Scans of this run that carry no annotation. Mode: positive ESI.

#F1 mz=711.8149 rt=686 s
1. 117.0913 4%
2. 475.3070 3%
3. 708.6625 4%
4. 711.8160 100%

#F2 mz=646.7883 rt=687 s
1. 117.0929 46%
2. 313.2039 34%
3. 380.2512 47%
4. 409.2681 62%
5. 409.7726 45%
6. 447.2918 81%
7. 467.3046 73%
8. 467.8126 100%
9. 496.3312 36%
10. 496.8289 50%
11. 505.3392 46%
12. 506.3398 41%
13. 563.3816 53%
14. 621.4234 46%
15. 632.0822 48%
16. 632.4246 40%
17. 644.2177 39%
18. 644.6158 37%

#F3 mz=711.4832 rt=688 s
1. 175.1327 3%
2. 380.7671 3%
3. 708.6483 4%
4. 708.8616 4%
5. 711.4802 100%

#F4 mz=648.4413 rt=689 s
1. 313.1977 1%
2. 351.2296 1%
3. 380.7421 1%
4. 389.2592 1%
5. 409.2676 1%
6. 438.2876 1%
7. 438.7915 1%
8. 447.2978 2%
9. 467.2910 1%
10. 467.8107 1%
11. 505.3406 2%
12. 563.3686 2%
13. 564.3990 1%
14. 632.0835 1%
15. 632.4262 2%
16. 632.7607 1%
17. 645.4219 4%
18. 645.6787 3%
19. 645.9228 2%
20. 646.1825 2%
21. 646.4349 1%
22. 648.4406 100%

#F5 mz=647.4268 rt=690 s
1. 175.1334 8%
2. 233.1784 5%
3. 342.2197 4%
4. 380.2395 4%
5. 389.2487 6%
6. 409.2647 6%
7. 438.2857 6%
8. 447.2946 7%
9. 467.3076 4%
10. 496.8269 6%
11. 505.3420 7%
12. 563.3605 6%
13. 621.4254 10%
14. 632.0849 5%
15. 632.7614 6%
16. 645.4243 26%
17. 645.6763 21%
18. 647.4247 100%

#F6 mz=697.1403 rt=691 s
1. 438.7969 3%
2. 697.1392 100%

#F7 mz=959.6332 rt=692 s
1. 99.0788 2%
2. 157.1216 3%
3. 175.1334 2%
4. 200.1229 2%
5. 417.2482 2%
6. 591.3712 2%
7. 679.4462 2%
8. 707.4674 2%
9. 765.5047 2%
10. 853.5966 2%
11. 881.5806 2%
12. 957.1575 4%
13. 959.6401 100%

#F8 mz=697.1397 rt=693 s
1. 424.2737 3%
2. 695.4919 3%
3. 697.1408 100%

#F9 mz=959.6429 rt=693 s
1. 505.3374 3%
2. 591.3639 3%
3. 650.4235 3%
4. 679.4631 2%
5. 707.4542 3%
6. 708.4604 3%
7. 790.5397 3%
8. 957.1603 3%
9. 957.6666 3%
10. 959.6398 100%

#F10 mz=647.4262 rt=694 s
1. 438.2880 6%
2. 467.3128 8%
3. 621.4196 6%
4. 634.4244 7%
5. 644.4190 8%
6. 645.4248 30%
7. 645.5281 9%
8. 645.6744 54%
9. 645.9238 41%
10. 647.4231 100%

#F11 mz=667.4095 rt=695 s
1. 438.2857 8%
2. 648.4382 7%
3. 664.4250 12%
4. 664.6281 8%
5. 667.4081 100%

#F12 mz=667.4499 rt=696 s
1. 664.4290 7%
2. 665.0387 6%
3. 667.4490 100%

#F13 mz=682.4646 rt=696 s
1. 678.9509 10%
2. 679.1818 5%
3. 679.4591 7%
4. 680.4659 4%
5. 682.4637 100%

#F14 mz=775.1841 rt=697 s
1. 146.9820 13%
2. 164.0085 8%
3. 380.2506 3%
4. 454.2829 3%
5. 575.4901 7%
6. 597.4829 14%
7. 634.5233 3%
8. 721.4825 14%
9. 731.4996 9%
10. 732.4996 4%
11. 733.5012 3%
12. 755.0026 3%
13. 773.4952 6%
14. 775.1890 100%

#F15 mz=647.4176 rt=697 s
1. 645.4288 28%
2. 645.6768 100%
3. 647.4219 85%

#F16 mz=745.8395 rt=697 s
1. 603.5229 6%
2. 604.5505 3%
3. 704.4741 4%
4. 742.4539 4%
5. 743.9834 7%
6. 744.2329 8%
7. 745.8393 100%

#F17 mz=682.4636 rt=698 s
1. 373.2406 3%
2. 678.9339 10%
3. 679.4656 4%
4. 680.4659 3%
5. 682.4637 100%

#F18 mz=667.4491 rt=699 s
1. 380.2430 2%
2. 447.2976 2%
3. 621.4240 1%
4. 648.1414 1%
5. 652.0984 2%
6. 664.2368 2%
7. 664.4286 2%
8. 664.6367 2%
9. 667.4515 100%

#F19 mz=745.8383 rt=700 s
1. 438.2904 3%
2. 603.5289 5%
3. 604.5408 3%
4. 703.9703 3%
5. 743.9952 5%
6. 744.1580 5%
7. 744.2366 8%
8. 745.8370 100%

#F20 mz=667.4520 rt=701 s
1. 117.0913 1%
2. 351.7249 1%
3. 409.2754 1%
4. 417.2463 1%
5. 423.2649 1%
6. 447.2917 1%
7. 467.3122 1%
8. 475.2999 1%
9. 481.3154 1%
10. 496.3319 1%
11. 510.3341 1%
12. 563.3749 1%
13. 621.4203 1%
14. 651.4316 1%
15. 651.7762 1%
16. 664.4277 2%
17. 664.6262 3%
18. 664.8376 1%
19. 665.0310 1%
20. 667.4522 100%

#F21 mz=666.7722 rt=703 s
1. 233.1802 2%
2. 380.2418 3%
3. 409.2642 4%
4. 417.2373 3%
5. 447.2863 4%
6. 467.3112 2%
7. 475.2911 3%
8. 496.3287 4%
9. 505.3373 3%
10. 510.5584 5%
11. 525.3536 2%
12. 563.3739 3%
13. 651.7720 4%
14. 652.1064 3%
15. 664.4286 8%
16. 664.6357 4%
17. 664.8265 4%
18. 666.7672 100%

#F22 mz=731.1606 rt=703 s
1. 184.0718 16%
2. 692.9564 3%
3. 727.4730 11%
4. 727.9736 15%
5. 728.4775 10%
6. 728.9934 4%
7. 729.0732 3%
8. 729.4786 4%
9. 731.1617 100%

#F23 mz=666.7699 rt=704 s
1. 157.1019 4%
2. 380.2494 4%
3. 389.2576 4%
4. 409.2762 4%
5. 438.2875 7%
6. 447.2926 6%
7. 467.3039 8%
8. 496.3248 4%
9. 496.8326 4%
10. 505.3341 7%
11. 525.3577 3%
12. 533.3286 4%
13. 563.3819 6%
14. 621.4279 3%
15. 651.4340 6%
16. 651.7682 6%
17. 652.0974 4%
18. 664.4349 5%
19. 664.6301 3%
20. 664.8395 3%
21. 666.7689 100%

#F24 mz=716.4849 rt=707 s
1. 577.5172 11%
2. 578.5193 3%
3. 667.4480 5%
4. 713.3882 4%
5. 713.4476 5%
6. 714.4424 4%
7. 714.9605 7%
8. 716.4871 100%

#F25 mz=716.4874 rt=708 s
1. 577.5146 4%
2. 668.1270 5%
3. 713.4451 7%
4. 714.9634 10%
5. 716.4827 100%

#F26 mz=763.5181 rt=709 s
1. 101.0711 100%
2. 184.0739 36%
3. 185.0756 9%
4. 186.0730 4%
5. 627.5421 4%
6. 760.5173 5%
7. 760.5931 4%

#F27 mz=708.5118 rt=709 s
1. 383.1411 4%
2. 439.2013 8%
3. 440.2045 5%
4. 495.2628 65%
5. 496.2675 24%
6. 551.3291 87%
7. 552.3253 21%
8. 553.3389 8%
9. 607.3914 100%
10. 608.3959 37%
11. 609.3973 10%
12. 663.4534 90%
13. 664.4576 41%
14. 665.4670 7%
15. 692.9684 3%
16. 693.7064 3%
17. 705.4592 12%
18. 705.8001 4%
19. 706.1409 5%
20. 706.4596 5%

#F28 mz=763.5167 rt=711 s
1. 101.0715 100%
2. 102.0748 4%
3. 184.0737 22%
4. 185.0768 5%

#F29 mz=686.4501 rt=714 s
1. 667.4647 3%
2. 667.7959 3%
3. 670.7917 4%
4. 671.1284 4%
5. 671.1859 3%
6. 671.4467 4%
7. 671.6865 2%
8. 683.4419 4%
9. 684.6449 2%
10. 684.8502 8%
11. 686.4505 100%

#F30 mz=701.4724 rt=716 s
1. 175.1349 5%
2. 644.5673 4%
3. 682.4648 6%
4. 698.3986 4%
5. 698.4500 13%
6. 698.9518 24%
7. 699.4545 7%
8. 699.5776 4%
9. 699.9685 10%
10. 701.4772 100%

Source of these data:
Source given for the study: food metagenome
Acquired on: maXis
Material: Pizza_with_pepperoni_from_restaurant_or_fast_food_regular_crust
Method: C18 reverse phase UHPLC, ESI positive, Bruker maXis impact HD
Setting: solid material, frozen
Extract: ethanol-water (19:1)
Food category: food_source_complex
Study: GFOP - Food - Beverage - Data set 1
